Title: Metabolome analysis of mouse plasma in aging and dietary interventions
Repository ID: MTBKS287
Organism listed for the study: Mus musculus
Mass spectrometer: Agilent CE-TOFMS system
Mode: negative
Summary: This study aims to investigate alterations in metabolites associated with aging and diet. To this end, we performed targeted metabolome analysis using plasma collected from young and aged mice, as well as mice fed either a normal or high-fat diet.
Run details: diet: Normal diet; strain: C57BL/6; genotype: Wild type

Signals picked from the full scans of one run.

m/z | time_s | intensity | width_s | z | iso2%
92.218 | 1489 | 4.5e3 | 7 | - | -
61.527 | 1489 | 1.7e3 | 9 | - | -
150.048 | 1489 | 1.5e3 | 37 | - | -
60.112 | 1489 | 8.9e3 | 7 | - | -
118.793 | 1490 | 1.5e3 | 4 | - | -
60.518 | 1491 | 4.0e3 | 15 | - | -
61.381 | 1491 | 1.8e3 | 3 | - | -
121.291 | 1492 | 2.1e3 | 3 | - | -
61.673 | 1492 | 1.6e3 | 5 | - | -
61.326 | 1493 | 2.0e3 | 9 | - | -
119.962 | 1493 | 6.4e3 | 5 | - | -
92.224 | 1494 | 4.0e3 | 4 | - | -
194.989 | 1495 | 2.7e3 | 7 | - | -
60.726 | 1495 | 3.0e3 | 3 | - | -
144.991 | 1495 | 2.7e3 | 7 | - | -
92.722 | 1496 | 1.3e3 | 5 | - | -
91.036 | 1497 | 1.7e3 | 9 | - | -
77.023 | 1497 | 1.5e3 | 13 | - | -
120.945 | 1497 | 2.5e3 | 11 | - | -
123.990 | 1497 | 1.7e3 | 13 | - | -
60.369 | 1498 | 4.9e3 | 5 | - | -
121.611 | 1498 | 1.5e3 | 6 | - | -
60.464 | 1499 | 4.3e3 | 4 | - | -
194.984 | 1499 | 2.7e3 | 4 | - | -
60.238 | 1499 | 5.8e3 | 5 | - | -
58.634 | 1499 | 3.8e3 | 7 | - | -
106.021 | 1499 | 1.9e3 | 19 | - | -
60.536 | 1500 | 3.8e3 | 7 | - | -
92.274 | 1500 | 3.6e3 | 7 | - | -
58.682 | 1501 | 4.2e3 | 5 | - | -
117.959 | 1501 | 1.6e3 | 4 | - | -
120.766 | 1501 | 2.7e3 | 5 | - | -
60.184 | 1502 | 6.7e3 | 14 | - | -
60.681 | 1502 | 3.2e3 | 10 | - | -
60.663 | 1502 | 3.2e3 | 5 | - | -
194.989 | 1502 | 2.6e3 | 5 | - | -
121.515 | 1502 | 1.6e3 | 4 | - | -
124.035 | 1502 | 1.6e3 | 15 | - | -
121.637 | 1503 | 1.6e3 | 10 | - | -
89.024 | 1503 | 1.4e3 | 24 | - | -
